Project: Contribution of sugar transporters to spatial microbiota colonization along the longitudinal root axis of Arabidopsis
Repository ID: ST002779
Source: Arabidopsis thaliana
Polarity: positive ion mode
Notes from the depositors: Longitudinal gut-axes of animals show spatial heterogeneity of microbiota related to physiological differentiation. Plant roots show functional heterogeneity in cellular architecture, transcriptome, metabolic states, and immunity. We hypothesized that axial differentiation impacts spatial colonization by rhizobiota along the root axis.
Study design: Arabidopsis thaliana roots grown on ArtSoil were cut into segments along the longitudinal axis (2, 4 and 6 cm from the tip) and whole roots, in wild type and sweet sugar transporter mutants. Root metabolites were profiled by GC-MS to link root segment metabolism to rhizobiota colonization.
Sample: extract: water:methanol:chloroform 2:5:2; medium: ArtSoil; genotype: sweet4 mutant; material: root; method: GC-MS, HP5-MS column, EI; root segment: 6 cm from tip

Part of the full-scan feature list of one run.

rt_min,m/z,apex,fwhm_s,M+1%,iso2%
21.95,119.0,6.0e3,2,-,-
21.95,237.1,5.7e3,1,26,-
21.95,233.1,5.6e3,2,-,-
21.95,161.0,5.5e3,2,-,-
21.95,163.0,5.1e3,2,-,-
21.95,247.1,4.9e3,1,23,-
21.95,259.1,4.8e3,2,28,22
21.95,295.1,4.7e3,2,30,-
21.95,251.0,4.7e3,2,-,-
21.95,145.0,4.2e3,2,-,-
21.95,291.1,4.1e3,2,-,-
21.95,391.1,3.7e3,1,35,29
21.95,227.0,3.7e3,2,-,-
21.95,162.0,3.6e3,2,-,-
21.95,113.0,3.6e3,2,-,-
21.95,190.0,3.5e3,2,-,-
21.95,289.1,3.5e3,2,28,-
21.95,199.0,3.2e3,2,-,-
21.95,159.0,3.1e3,2,-,-
21.95,304.1,3.0e3,1,-,-
21.95,346.1,3.0e3,3,-,-
21.95,301.0,2.9e3,2,29,-
21.95,175.0,2.9e3,2,-,-
21.95,210.0,2.8e3,2,-,-
21.95,139.1,2.8e3,2,-,-
21.95,181.0,2.8e3,2,-,-
21.95,187.0,2.8e3,2,-,-
21.95,156.0,2.7e3,3,-,-
21.95,153.0,2.5e3,2,-,-
21.95,102.0,2.1e3,2,-,-
21.95,277.1,2.0e3,1,-,-
21.95,292.1,1.8e3,2,-,-
21.95,345.1,4.1e3,2,-,-
21.95,323.1,3.8e3,2,-,-
21.95,99.0,2.5e3,6,-,-
21.99,306.1,3.7e3,2,-,-
21.99,307.0,1.9e3,2,-,-
21.99,230.1,9.0e3,2,-,-
21.99,433.2,8.4e3,2,43,28
21.99,305.1,8.0e3,2,-,-
21.99,265.1,6.4e3,2,24,-
21.99,293.1,5.0e3,2,-,-
22.00,318.1,7.2e3,2,-,-
22.00,523.3,2.5e3,2,41,30
22.14,245.1,2.2e3,4,-,-
22.15,361.2,1.3e4,2,34,17
22.15,205.0,8.3e3,2,-,-
22.15,243.1,5.3e3,2,27,-
22.15,271.1,5.2e3,2,25,22
22.15,450.2,4.9e3,2,-,-
22.15,451.2,2.6e3,2,-,-
22.15,319.1,2.4e3,3,-,-
22.15,229.0,1.9e3,2,-,-
22.15,339.1,5.5e3,2,-,-
22.15,219.1,4.9e3,3,-,-
22.15,145.0,4.1e3,2,-,-
22.15,206.1,3.7e3,4,-,-
22.15,403.0,3.0e3,2,40,-
22.15,251.0,2.9e3,3,-,-
22.15,413.1,2.3e3,2,-,-
22.15,340.0,2.2e3,2,-,-
22.15,369.1,1.6e4,2,-,-
22.15,267.0,1.4e4,2,29,-
22.15,401.0,9.1e3,2,39,-
22.15,505.1,8.5e3,2,40,13
22.15,370.1,6.9e3,2,-,-
22.15,325.0,5.9e3,2,-,-
22.15,279.0,5.7e3,2,-,-
22.15,371.1,4.4e3,2,33,18
22.15,235.1,2.8e3,2,-,-
22.15,266.0,2.8e3,2,-,-
22.15,353.1,2.3e3,2,-,-
22.16,327.0,9.7e3,3,31,-
22.16,415.1,9.3e3,2,41,-
22.16,265.0,8.2e3,2,-,-
22.16,399.0,3.7e3,2,-,-
22.16,489.1,2.9e3,2,43,-
22.16,417.0,2.9e3,2,40,14
22.16,280.1,2.9e3,2,-,-
22.16,460.9,2.6e3,2,-,-
22.16,577.2,2.3e3,2,-,-
22.16,325.9,2.2e3,2,-,-
22.16,475.0,3.0e3,2,42,-
22.16,459.0,1.9e3,2,48,-
22.16,285.0,1.8e3,3,-,-
22.19,169.0,7.9e3,2,-,-
22.19,230.1,5.1e3,2,-,-
22.19,299.0,4.8e3,2,26,26
22.19,315.1,8.7e3,2,27,19
22.19,258.1,3.3e3,2,-,-
22.32,467.4,2.4e3,2,40,-
22.39,315.1,2.4e3,2,-,-
22.42,361.1,1.8e3,3,-,-
22.43,378.2,2.1e3,2,-,-
22.43,450.2,2.0e3,2,-,-
22.54,455.4,2.9e3,2,36,-
22.56,295.1,2.2e3,2,-,-
22.59,97.1,3.1e3,2,-,-
22.67,361.1,1.8e3,3,-,-
22.68,119.0,6.3e3,2,-,-
22.68,134.0,4.6e3,3,-,-
22.68,190.0,1.8e3,2,-,-
22.70,227.0,2.2e3,3,-,-
22.75,143.0,2.7e3,3,-,-
22.75,245.1,2.1e3,2,-,-
22.75,264.1,9.5e3,2,-,-
22.75,129.0,9.0e3,3,-,-
22.75,103.0,8.5e3,2,-,-
22.75,243.1,6.6e3,2,23,-
22.75,169.0,6.3e3,2,-,-
22.75,204.1,5.8e3,3,-,-
22.75,271.1,5.7e3,2,28,23
22.75,219.0,4.9e3,4,-,-
22.75,265.0,4.4e3,3,-,-
22.75,319.1,2.8e3,2,35,18
22.75,157.0,2.6e3,3,-,-
22.75,155.0,2.5e3,3,-,-
22.75,257.0,2.5e3,4,30,-
22.75,234.0,2.4e3,2,-,-
22.75,206.1,2.3e3,2,-,-
22.75,203.0,2.2e3,4,-,-
22.75,333.1,1.8e3,3,-,-
22.75,218.1,1.2e4,2,-,-
22.75,229.0,2.2e3,2,-,-
22.75,379.1,1.9e3,1,26,14
22.76,232.1,3.6e3,3,-,-
22.76,305.1,2.8e3,3,-,-
22.76,450.2,2.4e3,3,-,-
22.87,299.0,4.1e3,10,-,-
22.87,211.0,2.2e3,7,-,-
22.88,265.0,5.5e3,3,-,-
22.88,279.1,4.2e3,2,-,-
22.88,268.0,3.5e3,3,-,-
22.88,145.0,3.5e3,2,-,-
22.88,266.0,1.9e3,3,-,-
22.88,503.2,1.7e4,2,53,-
22.88,267.0,1.1e4,3,-,-
22.88,415.0,7.3e3,2,37,28
22.88,401.0,7.0e3,2,39,-
22.88,505.2,6.1e3,2,40,16
22.88,205.0,5.1e3,3,-,-
22.88,325.0,4.4e3,3,-,-
22.88,328.0,3.2e3,3,-,-
22.88,339.0,3.1e3,2,-,-
22.88,403.0,2.9e3,3,33,-
22.88,206.0,2.6e3,3,-,-
22.88,489.1,2.0e3,2,48,-
22.88,431.1,1.4e4,2,32,13
22.88,369.1,1.2e4,2,39,25
22.88,327.0,8.6e3,3,-,-
22.88,399.0,2.7e3,2,-,-
22.88,475.0,2.2e3,2,-,-
22.88,280.0,2.2e3,2,-,-
22.89,460.9,2.1e3,2,-,-
23.04,487.1,2.3e3,5,43,-
23.06,323.1,2.3e3,2,36,-
23.14,482.4,3.9e3,2,48,13
23.20,297.1,9.5e3,2,30,-
23.21,232.0,4.8e3,2,-,-
23.32,146.1,3.0e3,3,-,-
23.32,259.1,2.8e3,2,-,-
23.32,160.1,4.6e3,2,-,-
23.32,122.0,2.4e3,3,-,-
23.32,106.0,2.2e3,3,-,-
23.32,229.1,1.9e3,3,-,-
23.32,121.1,8.4e3,2,-,-
23.32,145.1,8.2e3,2,-,-
23.32,81.1,7.9e3,3,-,-
23.32,119.0,7.8e3,3,-,-
23.32,109.1,6.7e3,3,-,-
23.32,159.1,6.5e3,2,-,-
23.32,161.1,6.4e3,3,-,-
23.32,163.1,6.2e3,3,-,-
23.32,105.0,6.0e3,3,-,-
23.32,93.0,5.1e3,2,-,-
23.32,123.1,4.0e3,3,-,-
23.32,173.1,3.8e3,2,-,-
23.32,175.1,3.6e3,3,-,-
23.32,155.0,3.1e3,2,-,-
23.32,137.1,2.7e3,3,-,-
23.32,199.1,2.6e3,2,-,-
23.32,132.0,2.4e3,3,-,-
23.32,289.2,2.2e3,2,31,-
23.32,144.0,2.1e3,2,-,-
23.32,247.1,2.0e3,2,-,-
23.33,367.3,1.1e4,2,29,-
23.33,95.1,9.7e3,3,-,-
23.33,255.1,7.7e3,3,26,-
23.33,342.2,6.8e3,2,-,-
23.33,107.1,6.8e3,3,-,-
23.33,71.1,6.7e3,3,-,-
23.33,261.2,5.3e3,2,27,-
23.33,91.0,5.2e3,3,-,-
23.33,130.1,5.0e3,3,-,-
23.33,143.1,4.9e3,3,-,-
23.33,213.1,4.5e3,2,-,-
23.33,120.0,4.3e3,2,-,-
23.33,111.1,4.1e3,3,-,-
23.33,189.0,3.3e3,3,-,-
23.33,215.1,3.2e3,2,-,-
23.33,125.1,2.9e3,4,-,-
23.33,201.1,2.6e3,2,-,-
23.33,315.1,2.4e3,3,-,-
23.33,108.0,2.3e3,3,-,-
23.33,162.0,1.9e3,3,-,-
23.33,472.4,9.6e3,2,45,14
23.33,203.1,4.1e3,3,-,-
23.33,457.4,3.4e3,2,-,-
23.33,157.0,2.9e3,3,-,-
23.33,233.1,2.3e3,3,-,-
23.33,158.1,1.9e3,4,-,-
23.39,295.0,1.9e3,3,-,-
23.51,353.3,2.7e3,2,-,-
23.51,284.1,2.2e3,2,-,-
23.52,253.1,1.7e4,4,-,-
23.52,95.1,1.3e4,2,-,-
23.52,121.1,9.6e3,2,-,-
23.52,157.1,7.6e3,2,-,-
23.52,123.1,6.6e3,2,-,-
23.52,155.0,4.8e3,2,-,-
23.52,137.1,4.6e3,2,-,-
23.52,171.1,4.3e3,2,-,-
23.52,243.1,4.2e3,2,-,-
23.52,201.1,4.0e3,2,-,-
23.52,106.0,3.0e3,3,-,-
23.52,108.0,2.8e3,3,-,-
23.52,203.1,2.6e3,3,-,-
23.52,122.1,2.5e3,2,-,-
23.52,216.1,2.4e3,2,-,-
23.52,174.1,2.2e3,2,-,-
23.52,178.0,2.0e3,3,-,-
23.52,145.1,1.6e4,2,-,-
23.52,119.1,1.4e4,2,-,-
23.52,355.3,1.4e4,2,29,17
23.52,97.1,1.4e4,2,-,-
23.52,105.1,1.2e4,2,-,-
23.52,107.1,1.2e4,2,-,-
23.52,139.1,1.1e4,2,15,22
23.52,213.1,1.1e4,2,-,-
23.52,379.3,1.1e4,2,33,7
23.52,135.1,1.0e4,3,-,-
23.52,91.0,1.0e4,2,-,-
23.52,93.1,9.5e3,2,-,-
23.52,161.1,8.8e3,2,-,-
23.52,173.1,8.4e3,2,-,-
23.52,354.3,7.0e3,2,-,-
23.52,71.1,6.9e3,3,-,-
23.52,117.0,6.5e3,4,-,-
23.52,271.2,6.0e3,2,29,-
23.52,199.1,5.8e3,2,-,-
23.52,372.3,5.3e3,2,33,-
23.52,158.1,5.2e3,2,-,-
23.52,189.1,4.9e3,3,-,-
23.52,185.1,4.6e3,2,-,-
23.52,134.1,4.6e3,3,-,-
23.52,146.1,4.6e3,2,-,-
23.52,160.1,4.5e3,2,-,-
23.52,239.1,4.4e3,3,-,-
23.52,227.1,4.4e3,2,-,-
23.52,344.2,4.3e3,2,-,-
23.52,111.1,3.9e3,4,-,-
23.52,241.2,3.8e3,2,-,-
23.52,187.1,3.6e3,3,-,-
23.52,214.1,3.5e3,2,-,-
23.52,229.1,3.4e3,3,-,-
23.52,94.0,2.8e3,3,-,-
23.52,183.0,2.6e3,2,-,-
23.52,212.1,2.5e3,2,-,-
23.52,273.2,2.5e3,2,27,-
23.52,162.1,2.3e3,2,-,-
23.52,225.1,2.3e3,2,-,-
23.52,330.1,2.2e3,3,-,-
23.52,245.1,2.2e3,1,-,-
23.52,172.1,2.1e3,2,-,-
23.52,128.0,2.0e3,3,-,-
23.52,200.1,2.0e3,2,-,-
23.52,124.0,2.0e3,2,-,-
23.52,231.1,1.9e3,3,-,-
23.52,131.1,1.3e4,3,-,-
23.52,351.3,1.1e4,2,-,-
23.52,109.1,1.0e4,2,-,-
23.52,143.1,8.9e3,2,-,-
23.52,215.2,8.2e3,2,-,-
23.52,67.1,8.0e3,2,-,-
23.52,343.2,7.1e3,2,-,-
23.52,254.1,6.4e3,3,-,-
23.52,120.0,5.9e3,2,-,-
23.52,211.1,5.3e3,2,-,-
23.52,469.4,4.7e3,2,38,16
23.52,352.3,4.3e3,2,-,-
23.52,228.1,4.2e3,2,-,-
23.52,197.1,4.2e3,3,-,-
23.52,175.1,4.0e3,2,-,-
23.52,132.0,3.5e3,2,-,-
23.52,144.0,3.4e3,2,-,-
23.52,82.0,3.1e3,3,-,-
23.52,240.1,2.9e3,2,-,-
23.52,295.2,2.9e3,2,-,-
23.52,110.1,2.8e3,2,-,-
23.52,309.2,2.5e3,2,-,-
23.52,296.2,2.5e3,2,-,-
23.52,196.1,2.4e3,3,-,-
23.52,345.2,2.2e3,3,-,-
23.52,136.0,2.0e3,3,-,-
23.52,92.0,2.0e3,3,-,-
23.53,169.1,4.4e3,2,-,-
23.53,163.1,4.3e3,3,-,-
23.53,151.0,2.5e3,3,-,-
23.53,118.0,2.4e3,3,-,-
23.53,181.0,2.1e3,3,-,-
23.53,245.2,1.8e3,3,-,-
23.67,103.0,7.7e3,3,-,-
23.67,157.0,2.2e3,4,-,-
23.67,231.0,2.6e3,3,-,-
23.68,321.1,1.3e4,2,32,15
23.68,232.1,8.9e3,2,26,12
23.68,129.0,8.4e3,3,-,-
23.68,169.0,6.4e3,2,-,-
23.68,243.1,5.6e3,2,-,-
23.68,306.1,2.4e3,2,-,-
23.68,245.0,2.3e3,3,-,-
23.68,244.0,2.0e3,2,-,-
23.68,272.0,1.8e3,2,-,-
23.68,450.2,1.5e4,2,44,23
23.68,361.2,1.4e4,2,38,17
23.68,271.1,5.1e3,2,-,-
23.68,305.1,3.2e3,3,-,-
23.68,320.1,2.9e3,2,-,-
23.68,189.0,2.8e3,4,-,-
23.68,262.0,2.7e3,2,-,-
23.68,218.1,9.6e3,3,-,-
23.69,219.1,4.8e3,5,-,-
23.69,319.1,2.5e3,2,-,-
23.69,205.0,4.4e3,5,-,-
23.70,145.0,3.0e3,3,-,-
23.70,267.9,2.9e3,3,-,-
23.70,341.0,1.5e4,3,-,-
23.70,342.0,5.7e3,3,-,-
23.70,401.0,5.6e3,3,43,-
23.70,265.0,5.0e3,3,-,-
23.70,297.1,4.9e3,3,24,-
23.70,325.0,3.7e3,3,-,-
23.70,403.0,2.4e3,4,-,-
23.70,280.1,1.8e3,3,-,-
23.71,369.1,1.0e4,3,38,25
23.71,267.0,8.4e3,4,-,-
23.71,415.1,5.8e3,3,-,-
23.71,505.1,5.1e3,3,33,17
23.71,343.0,4.9e3,3,-,-
23.71,279.0,3.4e3,3,-,-
23.71,503.1,1.4e4,2,47,-
23.71,296.1,6.4e3,2,-,-
23.71,416.0,2.7e3,3,-,-
23.71,339.0,2.7e3,3,-,-
23.71,206.0,2.4e3,5,-,-
23.71,399.0,2.3e3,3,40,-
23.71,417.0,1.8e3,3,-,-
23.75,483.4,2.6e3,2,44,-
23.91,482.4,2.4e3,2,-,-
23.92,184.1,1.8e3,3,-,-
23.92,96.1,9.8e3,4,-,-
23.92,169.1,8.8e3,2,-,-
23.92,80.1,4.0e3,3,-,-
23.92,202.1,4.0e3,2,-,-
23.92,70.1,3.7e3,3,-,-
23.92,66.0,3.5e3,91,-,-
23.92,239.1,3.4e3,2,-,-
23.92,104.0,3.2e3,2,-,-
23.92,297.1,2.4e3,3,-,-
23.92,313.1,2.1e3,3,-,-
23.92,271.1,2.0e3,2,-,-
23.92,285.2,2.0e3,3,-,-
23.92,189.1,1.7e4,2,21,-
23.92,67.1,1.7e4,2,-,-
23.92,157.1,1.5e4,2,-,-
23.92,329.3,1.4e4,2,36,-
23.92,199.1,1.4e4,2,-,-
23.92,134.1,1.4e4,2,-,-
23.92,132.1,1.2e4,2,-,-
23.92,162.1,1.2e4,2,-,-
23.92,108.1,1.2e4,2,-,-
23.92,214.1,1.1e4,2,-,-
23.92,187.1,1.1e4,2,-,-
23.92,174.1,1.0e4,2,-,-
23.92,151.1,1.0e4,2,18,-
23.92,136.1,8.6e3,2,-,-
23.92,287.2,8.5e3,2,-,-
23.92,283.1,8.2e3,3,-,-
23.92,115.0,7.9e3,3,-,-
23.92,94.1,7.6e3,2,-,-
23.92,302.3,7.4e3,2,-,-
23.92,118.1,7.2e3,2,-,-
23.92,110.1,6.9e3,2,-,-
23.92,233.2,6.7e3,2,-,-
23.92,200.1,6.6e3,2,-,-
23.92,234.2,6.3e3,2,-,-
23.92,367.3,6.2e3,2,-,-
23.92,156.1,6.2e3,2,-,-
23.92,183.1,6.1e3,2,-,-
23.92,219.1,6.0e3,3,-,-
